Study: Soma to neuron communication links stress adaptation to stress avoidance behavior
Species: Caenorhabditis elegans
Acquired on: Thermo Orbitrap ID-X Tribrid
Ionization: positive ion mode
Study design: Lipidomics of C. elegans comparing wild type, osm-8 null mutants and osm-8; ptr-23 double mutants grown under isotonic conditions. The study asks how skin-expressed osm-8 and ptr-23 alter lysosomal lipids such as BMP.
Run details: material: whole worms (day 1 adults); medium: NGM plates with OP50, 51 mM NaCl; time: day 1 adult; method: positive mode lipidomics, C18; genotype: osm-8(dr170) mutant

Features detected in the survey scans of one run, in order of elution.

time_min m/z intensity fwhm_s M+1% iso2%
18.23 430.3162 1.9e5 55 - -
18.23 372.2381 1.8e5 96 - -
18.23 344.2431 1.8e5 202 - -
18.23 450.2697 1.8e5 224 - -
18.23 414.2848 1.5e5 14 - -
18.23 458.3113 1.3e5 43 - -
18.23 508.3481 1.3e5 12 - -
18.23 336.2381 1.3e5 110 - -
18.23 486.3426 1.3e5 15 - -
18.23 315.1803 1.0e5 30 - -
18.23 392.3007 9.1e4 8 - -
18.23 500.3217 9.1e4 94 - -
18.23 426.2335 9.0e4 35 - -
18.23 277.1799 8.8e4 24 - -
18.23 431.1888 8.6e4 14 - -
18.25 448.2905 5.7e5 244 19 -
18.25 404.2643 5.6e5 274 24 -
18.25 432.2955 5.0e5 11 22 -
18.25 859.7261 3.9e5 9 46 -
18.25 392.2644 3.7e5 181 24 -
18.25 388.2694 3.7e5 216 - -
18.25 764.5739 3.7e5 11 61 -
18.25 374.2537 3.4e5 32 - -
18.25 450.3062 3.3e5 11 27 -
18.25 506.3322 3.2e5 12 - -
18.25 418.2799 2.9e5 193 30 -
18.25 446.3112 2.9e5 158 37 -
18.25 490.3375 2.8e5 15 35 -
18.25 406.2799 2.5e5 53 - -
18.25 518.3325 2.5e5 9 - -
18.25 493.4081 2.4e5 9 - -
18.25 416.3006 2.4e5 15 - -
18.25 502.3375 2.3e5 9 - -
18.25 504.3532 2.2e5 9 - -
18.25 390.2850 2.1e5 17 - -
18.25 420.2954 2.1e5 9 - -
18.25 474.3061 2.1e5 12 - -
18.25 490.3010 2.0e5 114 - -
18.25 476.3217 2.0e5 14 - -
18.25 564.3743 1.9e5 9 - -
18.25 520.3477 1.9e5 12 - -
18.25 430.2799 1.9e5 46 - -
18.25 400.2693 1.9e5 32 - -
18.25 488.3218 1.9e5 32 - -
18.25 460.3270 1.9e5 11 - -
18.25 474.3424 1.9e5 11 - -
18.25 434.3111 1.9e5 35 - -
18.25 504.3166 1.8e5 180 - -
18.25 448.3269 1.7e5 9 - -
18.25 464.3217 1.7e5 11 - -
18.25 394.2797 1.7e5 9 - -
18.25 428.3005 1.6e5 8 - -
18.25 472.3268 1.6e5 14 - -
18.25 546.3637 1.6e5 8 - -
18.25 436.2905 1.5e5 8 - -
18.25 414.3214 1.5e5 14 - -
18.25 342.2275 1.4e5 61 - -
18.25 400.3056 1.3e5 8 - -
18.25 576.3738 1.2e5 12 - -
18.25 534.3636 1.2e5 15 - -
18.25 356.2431 1.1e5 15 - -
18.25 352.1966 1.1e5 306 - -
18.25 496.3116 1.1e5 11 - -
18.25 532.3844 1.1e5 12 - -
18.25 418.3163 1.1e5 20 - -
18.25 386.2901 1.1e5 99 - -
18.25 492.3533 1.1e5 12 - -
18.25 442.3162 1.1e5 21 - -
18.25 404.3005 1.1e5 18 - -
18.25 470.3111 1.1e5 14 - -
18.25 384.2745 1.0e5 17 - -
18.25 458.3475 1.0e5 15 - -
18.25 576.3377 1.0e5 23 - -
18.25 524.3430 1.0e5 17 - -
18.25 313.1635 9.8e4 189 - -
18.25 346.2588 9.5e4 225 - -
18.25 552.3379 9.3e4 21 - -
18.25 402.3214 9.1e4 52 - -
18.25 506.3687 9.0e4 14 - -
18.25 530.3689 8.7e4 40 - -
18.25 470.3477 8.7e4 14 - -
18.28 697.6813 7.8e5 8 55 -
18.28 714.6242 6.4e5 14 57 -
18.28 753.7438 5.8e5 6 53 -
18.28 462.3061 4.6e5 96 31 -
18.28 706.5982 1.8e5 8 - -
18.28 362.2537 1.7e5 207 - -
18.28 536.3430 1.6e5 12 - -
18.28 360.2745 1.3e5 24 - -
18.28 486.3058 1.2e5 14 - -
18.28 532.3480 1.1e5 34 - -
18.28 458.2748 1.0e5 219 - -
18.28 396.2227 1.0e5 40 - -
18.28 400.3421 9.8e4 55 - -
18.28 386.2173 9.7e4 93 - -
18.28 516.3529 9.6e4 94 - -
18.28 416.3371 9.5e4 110 - -
18.28 405.2595 9.5e4 38 - -
18.28 451.2649 9.3e4 50 - -
18.28 299.1853 9.2e4 52 - -
